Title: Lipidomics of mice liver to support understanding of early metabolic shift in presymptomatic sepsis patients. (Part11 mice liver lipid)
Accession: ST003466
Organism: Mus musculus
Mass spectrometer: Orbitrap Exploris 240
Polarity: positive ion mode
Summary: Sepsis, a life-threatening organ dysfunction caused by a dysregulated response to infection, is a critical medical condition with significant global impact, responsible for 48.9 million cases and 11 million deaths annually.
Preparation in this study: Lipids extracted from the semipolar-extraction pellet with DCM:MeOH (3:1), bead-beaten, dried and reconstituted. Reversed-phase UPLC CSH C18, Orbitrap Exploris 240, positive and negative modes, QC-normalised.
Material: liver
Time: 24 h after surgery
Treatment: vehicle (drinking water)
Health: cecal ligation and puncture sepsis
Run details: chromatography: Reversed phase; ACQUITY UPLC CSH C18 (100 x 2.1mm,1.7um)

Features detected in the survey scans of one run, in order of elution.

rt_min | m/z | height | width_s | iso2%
13.47 | 792.306 | 2.8e5 | 3 | -
13.47 | 775.437 | 2.6e5 | 4 | -
13.47 | 792.023 | 2.4e5 | 5 | -
13.47 | 759.142 | 2.4e5 | 6 | -
13.47 | 901.669 | 2.2e5 | 5 | -
13.47 | 848.269 | 2.1e5 | 6 | -
13.47 | 783.730 | 1.9e5 | 4 | -
13.47 | 767.147 | 1.6e5 | 5 | -
13.47 | 580.567 | 1.6e5 | 3 | -
13.47 | 882.656 | 1.6e5 | 6 | -
13.47 | 828.647 | 1.6e5 | 7 | -
13.47 | 1358.003 | 1.6e5 | 5 | -
13.47 | 226.952 | 1.4e5 | 7 | -
13.47 | 1358.250 | 1.4e5 | 3 | -
13.48 | 1078.400 | 3.8e5 | 5 | -
13.48 | 968.211 | 3.6e5 | 3 | -
13.48 | 1090.008 | 3.4e5 | 5 | -
13.48 | 1113.226 | 3.3e5 | 4 | -
13.48 | 1101.816 | 2.6e5 | 5 | -
13.48 | 758.999 | 2.5e5 | 5 | -
13.48 | 930.693 | 2.5e5 | 3 | -
13.48 | 792.165 | 2.5e5 | 5 | -
13.48 | 783.874 | 2.5e5 | 6 | -
13.48 | 1113.425 | 2.4e5 | 4 | -
13.48 | 911.512 | 2.1e5 | 7 | -
13.48 | 800.600 | 1.9e5 | 4 | -
13.48 | 920.853 | 1.9e5 | 3 | -
13.48 | 1025.263 | 1.7e5 | 3 | -
13.48 | 921.018 | 1.6e5 | 5 | -
13.48 | 1343.240 | 1.6e5 | 4 | -
13.48 | 1089.807 | 1.3e5 | 5 | -
13.49 | 1026.283 | 9.2e5 | 4 | 88
13.49 | 786.307 | 8.5e5 | 3 | 62
13.49 | 990.186 | 8.5e5 | 4 | 48
13.49 | 989.186 | 7.6e5 | 4 | -
13.49 | 1005.166 | 6.5e5 | 4 | 104
13.49 | 368.425 | 3.7e5 | 24 | -
13.49 | 967.212 | 3.5e5 | 3 | -
13.49 | 1125.236 | 2.2e5 | 5 | -
13.49 | 1090.611 | 2.1e5 | 4 | -
13.49 | 1113.623 | 2.0e5 | 3 | -
13.49 | 1124.834 | 2.0e5 | 4 | -
13.49 | 940.366 | 2.0e5 | 3 | -
13.49 | 1163.284 | 1.9e5 | 5 | -
13.49 | 965.784 | 1.9e5 | 9 | -
13.49 | 1176.291 | 1.8e5 | 3 | -
13.49 | 808.748 | 1.8e5 | 4 | -
13.49 | 808.890 | 1.7e5 | 3 | -
13.49 | 809.036 | 1.6e5 | 3 | -
13.49 | 950.374 | 1.6e5 | 5 | -
13.49 | 537.535 | 1.6e5 | 10 | -
13.49 | 1113.826 | 1.5e5 | 5 | -
13.49 | 1011.250 | 1.4e5 | 3 | -
13.49 | 447.346 | 1.3e5 | 8 | -
13.50 | 969.210 | 3.8e5 | 4 | -
13.50 | 817.040 | 3.3e5 | 3 | -
13.50 | 950.206 | 2.9e5 | 4 | -
13.50 | 930.860 | 2.8e5 | 5 | -
13.50 | 1125.034 | 2.8e5 | 4 | -
13.50 | 1136.642 | 2.5e5 | 4 | -
13.50 | 730.576 | 2.2e5 | 6 | -
13.50 | 950.039 | 2.0e5 | 4 | -
13.50 | 1372.515 | 1.6e5 | 4 | -
13.50 | 702.533 | 1.5e5 | 6 | -
13.51 | 569.433 | 7.9e5 | 8 | -
13.51 | 824.652 | 6.4e5 | 6 | -
13.51 | 576.535 | 3.6e5 | 9 | -
13.51 | 590.551 | 3.2e5 | 7 | -
13.51 | 833.622 | 2.6e5 | 5 | -
13.51 | 475.415 | 2.5e5 | 7 | -
13.51 | 850.669 | 2.3e5 | 5 | -
13.51 | 784.016 | 1.8e5 | 7 | -
13.51 | 1372.764 | 1.8e5 | 3 | -
13.51 | 784.581 | 1.7e5 | 7 | -
13.51 | 1159.659 | 1.6e5 | 5 | -
13.51 | 1160.258 | 1.5e5 | 3 | -
13.51 | 940.699 | 1.5e5 | 5 | -
13.52 | 629.512 | 5.8e5 | 4 | -
13.52 | 624.557 | 5.3e5 | 4 | -
13.52 | 817.190 | 4.4e5 | 3 | -
13.52 | 862.288 | 2.8e5 | 3 | -
13.52 | 969.732 | 2.7e5 | 7 | -
13.52 | 979.396 | 2.2e5 | 3 | -
13.52 | 1148.250 | 2.2e5 | 3 | -
13.52 | 645.486 | 1.9e5 | 4 | -
13.52 | 864.286 | 1.7e5 | 3 | -
13.52 | 424.363 | 1.5e5 | 9 | -
13.52 | 356.909 | 1.3e5 | 8 | -
13.54 | 952.300 | 6.9e5 | 4 | 81
13.54 | 980.332 | 4.5e5 | 4 | 87
13.54 | 742.634 | 3.7e5 | 3 | -
13.54 | 825.331 | 2.7e5 | 2 | -
13.54 | 1136.843 | 2.6e5 | 4 | -
13.54 | 947.199 | 2.1e5 | 3 | -
13.54 | 945.199 | 2.0e5 | 3 | -
13.54 | 819.191 | 1.9e5 | 4 | -
13.54 | 1147.848 | 1.8e5 | 3 | -
13.54 | 930.223 | 1.6e5 | 3 | -
13.54 | 759.901 | 1.6e5 | 7 | -
13.54 | 514.395 | 1.5e5 | 7 | -
13.54 | 683.501 | 1.4e5 | 5 | -
13.54 | 419.316 | 1.3e5 | 10 | -
13.55 | 714.603 | 1.5e6 | 4 | 14
13.55 | 728.619 | 1.2e6 | 3 | 19
13.55 | 614.551 | 9.6e5 | 4 | -
13.55 | 563.443 | 9.0e5 | 4 | -
13.55 | 523.451 | 8.3e5 | 4 | -
13.55 | 586.520 | 4.1e5 | 4 | -
13.55 | 600.536 | 3.9e5 | 3 | -
13.55 | 579.417 | 3.1e5 | 3 | -
13.55 | 662.572 | 3.0e5 | 3 | -
13.55 | 220.934 | 2.4e5 | 13 | -
13.55 | 242.121 | 2.4e5 | 11 | -
13.55 | 267.211 | 2.1e5 | 4 | -
13.55 | 577.539 | 2.0e5 | 6 | -
13.55 | 668.618 | 1.5e5 | 7 | -
13.55 | 600.468 | 1.4e5 | 7 | -
13.55 | 668.531 | 1.3e5 | 3 | -
13.56 | 1058.255 | 3.8e5 | 2 | -
13.56 | 541.462 | 3.4e5 | 4 | -
13.56 | 1060.255 | 2.9e5 | 5 | -
13.56 | 712.586 | 2.6e5 | 3 | -
13.56 | 717.541 | 2.1e5 | 3 | -
13.56 | 350.254 | 1.3e5 | 9 | -
13.56 | 917.680 | 1.3e5 | 3 | -
13.57 | 1022.379 | 1.3e6 | 3 | 93
13.57 | 1013.265 | 1.1e6 | 3 | -
13.57 | 1012.266 | 1.1e6 | 4 | -
13.57 | 994.348 | 1.0e6 | 3 | 77
13.57 | 989.243 | 7.9e5 | 3 | -
13.57 | 1008.351 | 7.7e5 | 3 | -
13.57 | 1039.322 | 5.2e5 | 3 | -
13.57 | 1007.343 | 5.0e5 | 2 | -
13.57 | 1007.166 | 4.4e5 | 3 | -
13.57 | 440.358 | 1.7e5 | 12 | -
13.57 | 1217.900 | 1.6e5 | 4 | -
13.58 | 1038.321 | 4.8e5 | 3 | -
13.59 | 1137.252 | 9.2e5 | 10 | -
13.59 | 780.590 | 7.5e5 | 5 | -
13.59 | 701.409 | 5.4e5 | 8 | -
13.59 | 965.624 | 4.1e5 | 5 | -
13.59 | 826.668 | 4.1e5 | 5 | -
13.60 | 1167.255 | 1.4e6 | 3 | -
13.60 | 1148.459 | 7.8e5 | 6 | -
13.60 | 951.636 | 7.4e5 | 3 | -
13.60 | 836.168 | 7.4e5 | 3 | -
13.60 | 893.624 | 5.7e5 | 3 | -
13.60 | 1033.609 | 4.4e5 | 3 | -
13.60 | 584.473 | 3.0e5 | 6 | -
13.60 | 540.447 | 2.8e5 | 26 | -
13.60 | 983.717 | 2.7e5 | 6 | -
13.61 | 1148.158 | 1.4e6 | 3 | -
13.61 | 664.457 | 1.3e6 | 60 | -
13.61 | 897.636 | 1.0e6 | 4 | -
13.61 | 1173.340 | 8.5e5 | 3 | -
13.61 | 1148.190 | 8.4e5 | 3 | -
13.61 | 355.070 | 7.1e5 | 3 | -
13.61 | 426.320 | 4.8e5 | 4 | -
13.61 | 359.028 | 4.8e5 | 4 | -
13.61 | 227.448 | 4.1e5 | 3 | -
13.61 | 338.342 | 3.7e5 | 22 | -
13.61 | 701.525 | 3.3e5 | 9 | -
13.61 | 710.517 | 3.3e5 | 28 | -
13.61 | 512.416 | 3.0e5 | 14 | -
13.61 | 602.447 | 3.0e5 | 7 | -
13.61 | 811.607 | 2.9e5 | 8 | -
13.61 | 304.300 | 2.5e5 | 33 | -
13.62 | 790.632 | 9.4e5 | 5 | -
13.62 | 825.624 | 6.9e5 | 3 | -
13.62 | 299.062 | 6.8e5 | 4 | -
13.62 | 836.621 | 4.0e5 | 5 | -
13.62 | 964.780 | 4.0e5 | 24 | -
13.62 | 936.750 | 3.8e5 | 6 | -
13.62 | 1197.219 | 3.8e5 | 9 | -
13.62 | 484.385 | 3.3e5 | 7 | -
13.62 | 496.421 | 3.2e5 | 9 | -
13.62 | 685.204 | 2.7e5 | 58 | -
13.62 | 716.522 | 2.7e5 | 6 | -
13.63 | 877.637 | 5.9e5 | 4 | -
13.63 | 1194.223 | 4.1e5 | 3 | -
13.63 | 682.486 | 2.5e5 | 14 | -
13.64 | 1134.254 | 1.4e6 | 9 | 88
13.64 | 814.284 | 8.8e5 | 3 | -
13.64 | 693.565 | 8.0e5 | 3 | -
13.64 | 816.282 | 7.2e5 | 3 | -
13.64 | 1138.252 | 6.1e5 | 10 | -
13.64 | 1164.283 | 4.4e5 | 3 | -
13.64 | 952.301 | 3.8e5 | 3 | -
13.64 | 786.601 | 2.5e5 | 7 | -
13.64 | 344.228 | 2.0e5 | 3 | -
13.65 | 1191.314 | 9.0e5 | 4 | 74
13.65 | 815.285 | 7.8e5 | 3 | -
13.65 | 628.587 | 7.2e5 | 3 | -
13.65 | 313.274 | 3.8e5 | 7 | -
13.65 | 981.332 | 3.3e5 | 3 | -
13.65 | 660.488 | 2.8e5 | 3 | -
13.65 | 838.630 | 2.7e5 | 5 | -
13.65 | 615.573 | 2.3e5 | 5 | -
13.65 | 760.463 | 1.7e5 | 15 | -
13.65 | 245.100 | 1.6e5 | 15 | -
13.67 | 1190.317 | 6.8e5 | 4 | -
13.67 | 651.532 | 2.7e5 | 3 | -
13.67 | 274.274 | 1.9e5 | 16 | -
13.67 | 830.643 | 1.5e5 | 3 | -
13.67 | 969.736 | 1.5e5 | 14 | -
13.68 | 1186.018 | 6.9e5 | 3 | -
13.68 | 684.239 | 6.7e5 | 4 | 54
13.68 | 1132.275 | 3.0e5 | 4 | -
13.68 | 646.577 | 1.7e5 | 7 | -
13.69 | 742.281 | 7.0e5 | 4 | 51
13.69 | 782.607 | 3.9e5 | 3 | -
13.70 | 1386.192 | 3.9e5 | 4 | -
13.70 | 1442.256 | 3.9e5 | 4 | 107
13.70 | 756.591 | 3.3e5 | 4 | -
13.71 | 640.588 | 1.3e6 | 4 | -
13.71 | 654.603 | 1.2e6 | 4 | -
13.71 | 1212.033 | 9.6e5 | 3 | 33
13.71 | 668.616 | 5.5e5 | 4 | -
13.71 | 595.530 | 5.3e5 | 3 | -
13.71 | 577.518 | 4.9e5 | 4 | -
13.71 | 613.462 | 2.9e5 | 3 | -
13.71 | 679.482 | 2.5e5 | 3 | -
13.71 | 782.079 | 1.7e5 | 7 | -
13.71 | 675.471 | 1.6e5 | 3 | -
13.71 | 992.811 | 1.5e5 | 7 | -
13.71 | 1020.845 | 1.5e5 | 4 | -
13.71 | 778.582 | 1.4e5 | 14 | -
13.71 | 760.580 | 1.4e5 | 5 | -
13.71 | 942.707 | 1.3e5 | 5 | -
13.72 | 718.634 | 1.2e6 | 3 | 11
13.72 | 1262.049 | 1.0e6 | 3 | 46
13.72 | 339.289 | 2.7e5 | 6 | -
13.72 | 725.486 | 2.7e5 | 3 | -
13.72 | 686.551 | 2.6e5 | 3 | -
13.72 | 779.245 | 1.6e5 | 5 | -
13.72 | 742.621 | 1.5e5 | 9 | -
13.72 | 267.211 | 1.4e5 | 5 | -
13.72 | 752.504 | 1.4e5 | 3 | -
13.72 | 703.546 | 1.3e5 | 9 | -
13.72 | 676.587 | 1.3e5 | 3 | -
13.72 | 970.741 | 1.3e5 | 14 | -
13.73 | 645.544 | 8.4e5 | 4 | -
13.73 | 1298.144 | 7.8e5 | 3 | 39
13.73 | 1312.066 | 7.6e5 | 3 | 45
13.73 | 341.305 | 5.4e5 | 4 | -
13.73 | 674.609 | 4.9e5 | 4 | -
13.73 | 523.451 | 4.3e5 | 7 | -
13.73 | 729.498 | 3.8e5 | 4 | -
13.73 | 892.679 | 3.7e5 | 5 | -
13.73 | 735.514 | 3.6e5 | 3 | -
13.73 | 950.321 | 3.1e5 | 3 | -
13.73 | 624.504 | 2.8e5 | 6 | -
13.73 | 774.566 | 1.9e5 | 8 | -
13.73 | 1325.173 | 1.6e5 | 3 | -
13.73 | 740.554 | 1.6e5 | 13 | -
13.73 | 908.274 | 1.6e5 | 7 | -
13.73 | 992.739 | 1.5e5 | 14 | -
13.73 | 1340.189 | 1.4e5 | 3 | -
13.73 | 214.918 | 1.4e5 | 16 | -
13.73 | 1329.974 | 1.3e5 | 3 | -
13.73 | 847.619 | 1.2e5 | 6 | -
13.74 | 1353.207 | 9.3e5 | 3 | 77
13.74 | 688.584 | 9.2e5 | 4 | -
13.74 | 1352.206 | 6.1e5 | 3 | -
13.74 | 1296.144 | 4.7e5 | 3 | -
13.74 | 1289.068 | 2.2e5 | 3 | -
13.74 | 892.542 | 1.8e5 | 14 | -
13.74 | 660.592 | 1.8e5 | 5 | -
13.74 | 639.475 | 1.6e5 | 5 | -
13.74 | 639.659 | 1.6e5 | 9 | -
13.74 | 1286.272 | 1.3e5 | 14 | -
13.75 | 980.333 | 9.7e5 | 3 | 74
13.75 | 693.567 | 9.6e5 | 5 | -
13.75 | 541.462 | 2.6e5 | 6 | -
13.75 | 706.496 | 2.0e5 | 16 | -
13.75 | 909.276 | 1.8e5 | 7 | -
13.75 | 1448.159 | 1.7e5 | 5 | -
13.75 | 694.634 | 1.5e5 | 3 | -
13.75 | 653.572 | 1.4e5 | 3 | -
13.76 | 952.301 | 9.9e5 | 4 | 73
13.76 | 623.501 | 6.0e5 | 7 | -
13.76 | 966.317 | 5.3e5 | 5 | -
13.76 | 946.201 | 3.0e5 | 3 | 44
13.76 | 945.200 | 2.9e5 | 3 | -
13.76 | 866.664 | 2.8e5 | 5 | -
13.76 | 890.233 | 2.7e5 | 3 | -
13.76 | 930.220 | 2.7e5 | 3 | 40
13.76 | 929.222 | 2.3e5 | 3 | -
13.76 | 1133.276 | 2.2e5 | 6 | -
13.76 | 970.315 | 1.8e5 | 3 | -
13.76 | 601.518 | 1.6e5 | 3 | -
13.76 | 1176.289 | 1.3e5 | 9 | -
13.78 | 889.232 | 2.8e5 | 4 | -
13.78 | 730.352 | 2.4e5 | 3 | -
13.78 | 725.397 | 1.5e5 | 2 | -
13.79 | 746.326 | 6.2e5 | 4 | -
13.79 | 758.606 | 3.5e5 | 4 | -
13.79 | 784.622 | 1.5e5 | 3 | -
13.80 | 1058.255 | 3.8e5 | 5 | 89
13.80 | 1114.319 | 1.8e5 | 3 | -
13.81 | 658.554 | 7.4e5 | 4 | -
13.81 | 576.572 | 7.0e5 | 4 | -
13.81 | 774.602 | 3.2e5 | 5 | -
13.81 | 679.673 | 3.2e5 | 3 | -
13.82 | 667.671 | 6.1e5 | 4 | -
13.82 | 868.681 | 4.8e5 | 5 | -
13.82 | 632.538 | 2.1e5 | 3 | -
13.82 | 796.583 | 1.4e5 | 14 | -
13.83 | 1087.160 | 7.5e5 | 3 | 58
13.83 | 1086.160 | 5.9e5 | 3 | -
13.83 | 566.549 | 3.9e5 | 4 | -
13.83 | 639.638 | 3.1e5 | 3 | -
13.83 | 1204.240 | 3.0e5 | 6 | 101
13.83 | 1219.255 | 2.6e5 | 5 | 79
13.83 | 1142.221 | 2.3e5 | 3 | 104
13.83 | 732.546 | 1.6e5 | 4 | -
13.83 | 588.533 | 1.3e5 | 3 | -
13.84 | 810.682 | 1.4e6 | 4 | 16
13.84 | 1232.272 | 1.4e6 | 5 | -
13.84 | 1075.288 | 1.0e6 | 4 | 61
13.84 | 842.663 | 6.0e5 | 5 | -
13.84 | 1264.205 | 5.2e5 | 4 | -
13.84 | 694.635 | 4.6e5 | 3 | -
13.84 | 1278.222 | 3.9e5 | 4 | -
13.84 | 837.681 | 2.9e5 | 5 | -
13.84 | 711.516 | 2.8e5 | 5 | -
13.84 | 1263.116 | 2.0e5 | 3 | -
13.84 | 621.546 | 1.8e5 | 8 | -
13.84 | 848.637 | 1.7e5 | 4 | -
13.84 | 1257.106 | 1.5e5 | 3 | -
13.84 | 1104.317 | 1.5e5 | 3 | -
13.84 | 1159.364 | 1.3e5 | 4 | -
13.84 | 978.834 | 1.3e5 | 5 | -
13.85 | 1264.060 | 4.7e5 | 3 | -
13.85 | 603.535 | 4.2e5 | 3 | -
13.85 | 341.305 | 3.0e5 | 3 | -
13.85 | 922.771 | 2.2e5 | 7 | -
13.85 | 337.274 | 2.2e5 | 3 | -
13.85 | 1258.106 | 2.2e5 | 4 | 75
13.85 | 628.552 | 2.0e5 | 12 | -
13.85 | 927.728 | 1.8e5 | 4 | -
13.85 | 1218.252 | 1.7e5 | 5 | -
13.85 | 1269.260 | 1.5e5 | 5 | -
13.85 | 622.548 | 1.3e5 | 3 | -
13.85 | 706.635 | 1.3e5 | 3 | -
13.85 | 628.380 | 1.3e5 | 9 | -
13.85 | 840.125 | 1.2e5 | 10 | -
13.86 | 664.588 | 1.2e6 | 4 | -
13.86 | 669.544 | 8.3e5 | 4 | -
13.86 | 784.666 | 8.0e5 | 4 | -
13.86 | 806.648 | 7.9e5 | 4 | -
13.86 | 685.517 | 4.0e5 | 4 | -
13.86 | 950.801 | 3.6e5 | 8 | -
13.86 | 955.757 | 2.3e5 | 4 | -
13.86 | 692.618 | 2.0e5 | 3 | -
13.86 | 1444.382 | 1.8e5 | 4 | -
13.86 | 705.498 | 1.4e5 | 3 | -
13.87 | 789.684 | 6.5e5 | 5 | -
13.87 | 1083.256 | 5.4e5 | 3 | 62
13.87 | 1082.254 | 4.7e5 | 3 | -
13.87 | 1447.380 | 2.1e5 | 3 | -
13.87 | 1070.237 | 1.6e5 | 3 | -
13.87 | 1054.220 | 1.6e5 | 3 | -
13.87 | 694.520 | 1.2e5 | 5 | -
13.88 | 691.674 | 1.8e5 | 3 | -
13.88 | 753.062 | 1.5e5 | 8 | -
13.90 | 684.569 | 1.3e6 | 4 | -
13.90 | 705.688 | 6.1e5 | 3 | -
13.90 | 626.235 | 1.5e5 | 16 | -
13.90 | 396.332 | 1.3e5 | 15 | -
13.91 | 698.255 | 1.0e6 | 5 | 48
13.91 | 572.437 | 1.7e5 | 33 | -
13.92 | 602.587 | 8.8e5 | 3 | -
13.92 | 693.687 | 7.3e5 | 4 | -
13.92 | 684.203 | 4.6e5 | 47 | -
13.92 | 658.553 | 4.0e5 | 4 | -
13.92 | 765.577 | 3.6e5 | 37 | -
13.92 | 514.395 | 1.7e5 | 30 | -
13.93 | 1241.274 | 1.3e6 | 3 | 104
13.93 | 1261.372 | 1.0e6 | 4 | -
13.93 | 1247.356 | 9.7e5 | 3 | -
13.93 | 1221.162 | 9.7e5 | 3 | 58
13.93 | 1116.243 | 9.1e5 | 3 | 61
13.93 | 1221.530 | 9.0e5 | 3 | -
13.93 | 1131.349 | 8.4e5 | 4 | 95
13.93 | 1102.317 | 6.0e5 | 3 | -
13.93 | 1188.301 | 5.8e5 | 3 | -
13.93 | 556.442 | 4.4e5 | 5 | -
13.93 | 355.070 | 4.0e5 | 4 | -
13.93 | 1162.283 | 3.8e5 | 5 | 73
13.93 | 1185.303 | 3.8e5 | 3 | -
13.93 | 772.566 | 3.6e5 | 4 | -
13.93 | 1311.194 | 3.5e5 | 3 | -
13.93 | 810.602 | 3.5e5 | 5 | -
13.93 | 1444.257 | 3.4e5 | 9 | -
13.93 | 1116.325 | 2.9e5 | 3 | -
13.93 | 1386.291 | 2.9e5 | 7 | -
13.93 | 716.525 | 2.4e5 | 5 | -
13.93 | 756.634 | 2.0e5 | 9 | -
13.93 | 282.905 | 1.9e5 | 23 | -
